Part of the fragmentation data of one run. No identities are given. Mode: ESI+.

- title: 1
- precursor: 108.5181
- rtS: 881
mz	int
98.014	1000
96.007	521
87.004	471
99.012	423
106.015	423
97.011	390
88.006	358
89.010	285
105.014	268
93.007	195
95.013	146
106.047	138
//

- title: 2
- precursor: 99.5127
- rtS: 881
mz	int
97.010	1000
88.004	469
98.007	309
89.003	165
74.937	141
86.999	128
96.010	93
93.001	72
79.997	69
83.049	59
//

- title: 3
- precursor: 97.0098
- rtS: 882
mz	int
87.003	1000
94.013	311
88.003	224
86.006	205
97.008	205
//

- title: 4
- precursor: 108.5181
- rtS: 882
mz	int
87.003	1000
96.011	837
98.014	261
99.013	135
105.009	104
78.999	86
95.013	74
86.006	45
77.998	44
92.909	43
102.029	41
//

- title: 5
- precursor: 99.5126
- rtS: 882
mz	int
97.010	1000
87.004	607
96.010	495
88.004	402
98.008	268
89.003	125
77.999	117
74.938	66
88.022	55
79.999	50
92.995	49
97.031	49
//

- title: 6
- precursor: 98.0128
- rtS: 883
mz	int
96.009	1000
88.003	766
87.004	462
95.011	218
88.027	165
77.997	149
89.945	125
98.014	102
90.949	96
86.969	89
92.949	89
86.006	79
74.937	73
//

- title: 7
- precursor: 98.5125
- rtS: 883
mz	int
87.004	1000
96.009	674
97.009	578
88.003	218
77.998	122
78.998	89
88.023	65
89.078	65
77.001	57
92.945	55
86.008	47
//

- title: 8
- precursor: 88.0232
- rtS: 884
mz	int
77.998	1000
82.996	324
86.005	324
//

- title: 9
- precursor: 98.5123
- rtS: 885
mz	int
87.003	1000
96.009	868
97.010	748
95.012	328
88.004	241
86.005	148
90.951	146
77.996	81
90.009	76
91.952	70
74.936	56
//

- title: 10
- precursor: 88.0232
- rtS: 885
mz	int
86.006	1000
77.999	615
74.938	262
//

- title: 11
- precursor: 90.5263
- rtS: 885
mz	int
87.003	1000
88.023	446
88.003	356
//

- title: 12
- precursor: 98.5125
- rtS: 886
mz	int
87.004	1000
96.010	811
97.010	643
78.000	185
88.005	132
96.937	126
88.019	93
74.995	86
86.007	86
90.947	79
95.011	76
87.105	56
86.892	46
//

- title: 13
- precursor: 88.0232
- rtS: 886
mz	int
78.003	1000
86.506	912
//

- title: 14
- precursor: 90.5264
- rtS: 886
mz	int
87.005	1000
88.023	397
88.003	118
86.984	93
78.000	70
79.017	50
//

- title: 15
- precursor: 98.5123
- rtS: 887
mz	int
87.005	1000
96.010	443
97.009	137
88.020	61
88.006	50
86.004	45
//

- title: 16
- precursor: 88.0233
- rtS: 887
mz	int
86.005	1000
86.507	333
//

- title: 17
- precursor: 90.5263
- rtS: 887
mz	int
87.004	1000
88.022	324
88.004	118
77.998	110
89.003	73
79.018	69
88.877	44
//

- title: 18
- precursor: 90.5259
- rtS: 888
mz	int
87.004	1000
88.021	152
77.998	97
79.018	83
//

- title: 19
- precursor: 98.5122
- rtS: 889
mz	int
96.009	1000
87.004	840
90.947	146
97.010	121
77.999	90
86.006	47
//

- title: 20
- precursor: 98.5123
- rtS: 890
mz	int
87.004	1000
96.009	993
86.006	86
97.009	86
95.012	80
//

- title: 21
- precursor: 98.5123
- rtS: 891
mz	int
96.009	1000
87.004	897
97.011	84
95.014	70
77.998	47
//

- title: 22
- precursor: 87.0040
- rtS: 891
mz	int
84.015	1000
75.013	212
82.010	212
82.980	212
76.994	188
80.013	139
//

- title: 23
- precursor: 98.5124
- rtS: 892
mz	int
96.010	1000
87.004	959
77.998	135
90.947	90
86.007	58
95.013	44
//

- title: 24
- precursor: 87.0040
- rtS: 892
mz	int
75.009	1000
84.016	576
74.978	559
87.006	492
//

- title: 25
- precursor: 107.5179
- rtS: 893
mz	int
93.021	1000
95.010	336
77.002	254
82.981	195
86.007	162
96.943	130
88.954	115
77.996	103
88.945	91
85.013	83
87.005	68
98.015	68
84.015	62
98.924	50
//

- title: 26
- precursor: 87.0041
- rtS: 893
mz	int
84.016	1000
77.000	990
87.007	579
82.979	235
84.001	225
//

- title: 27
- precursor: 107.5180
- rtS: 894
mz	int
95.013	1000
93.021	727
86.005	653
84.015	478
87.003	380
96.013	273
81.998	257
88.951	184
99.949	151
105.025	151
92.904	122
97.999	114
94.022	110
90.021	98
97.946	82
//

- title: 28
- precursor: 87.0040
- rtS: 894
mz	int
84.015	1000
75.010	853
//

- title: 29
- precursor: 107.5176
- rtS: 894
mz	int
93.022	1000
95.013	507
84.015	485
86.007	401
97.992	251
96.009	238
102.025	207
76.996	167
75.008	150
97.007	93
98.954	88
86.975	79
//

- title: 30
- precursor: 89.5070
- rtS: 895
mz	int
87.004	1000
86.006	95
77.997	92
//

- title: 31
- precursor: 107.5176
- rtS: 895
mz	int
93.020	1000
86.005	594
95.011	391
84.013	100
87.006	90
80.007	77
104.020	77
78.000	75
96.007	69
105.039	69
77.002	67
105.013	67
102.027	59
97.014	54
//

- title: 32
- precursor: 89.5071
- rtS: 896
mz	int
87.004	1000
86.007	105
77.999	52
//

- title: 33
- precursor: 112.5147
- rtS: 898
mz	int
90.948	1000
87.005	779
98.007	665
97.010	560
99.015	527
88.005	490
106.015	397
88.952	322
96.009	315
108.960	298
93.021	240
100.946	229
109.018	170
99.948	110
89.002	106
107.028	104
101.011	99
90.006	98
108.018	89
77.997	84
100.011	82
88.089	81
106.964	75
103.947	63
//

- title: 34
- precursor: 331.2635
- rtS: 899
mz	int
331.263	1000
226.897	513
208.887	274
282.882	227
190.874	203
218.881	180
246.861	177
329.262	171
264.872	168
287.897	142
306.917	142
174.899	124
252.896	124
276.863	112
305.895	112
313.211	112
253.066	109
155.994	103
312.288	103
254.892	97
265.258	97
112.032	89
267.897	83
283.881	83
307.133	80
311.301	80
191.025	77
197.044	77
//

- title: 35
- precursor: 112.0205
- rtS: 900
mz	int
87.004	1000
96.010	708
97.009	423
99.949	385
90.947	287
106.016	161
88.005	107
108.959	70
77.999	59
105.016	56
99.013	50
98.006	47
//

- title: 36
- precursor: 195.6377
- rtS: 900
mz	int
173.986	1000
155.976	616
150.969	268
132.959	234
194.115	180
168.975	167
177.005	129
193.141	111
192.128	101
84.960	98
150.016	95
161.141	90
172.981	90
115.058	88
117.957	88
170.980	88
174.983	88
166.888	85
98.979	82
153.033	82
169.109	82
190.989	82
94.942	75
134.956	75
135.968	75
171.036	75
89.058	72
179.021	72
//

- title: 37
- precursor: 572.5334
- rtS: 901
mz	int
526.513	1000
527.511	198
545.943	179
329.197	175
527.022	160
232.998	156
267.751	137
339.208	129
368.956	125
434.511	125
353.850	122
385.136	122
396.357	122
501.123	122
163.981	118
390.095	118
473.785	114
169.004	110
368.825	110
204.979	106
206.947	106
275.903	106
414.024	106
526.682	106
543.501	106
219.008	103
260.999	103
528.500	103
//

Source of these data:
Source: Mus musculus
Instrument: maXis
Preparation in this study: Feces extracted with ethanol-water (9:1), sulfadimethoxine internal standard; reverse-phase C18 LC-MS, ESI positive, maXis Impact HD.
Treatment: normal chow diet
Strain: C57Bl/6
Material: feces
Genotype: Cd8a knockout
Extract: ethanol-water (9:1)
Method: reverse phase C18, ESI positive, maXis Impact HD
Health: CD8KO
Time: 11 months
Antibiotics: none
Dataset: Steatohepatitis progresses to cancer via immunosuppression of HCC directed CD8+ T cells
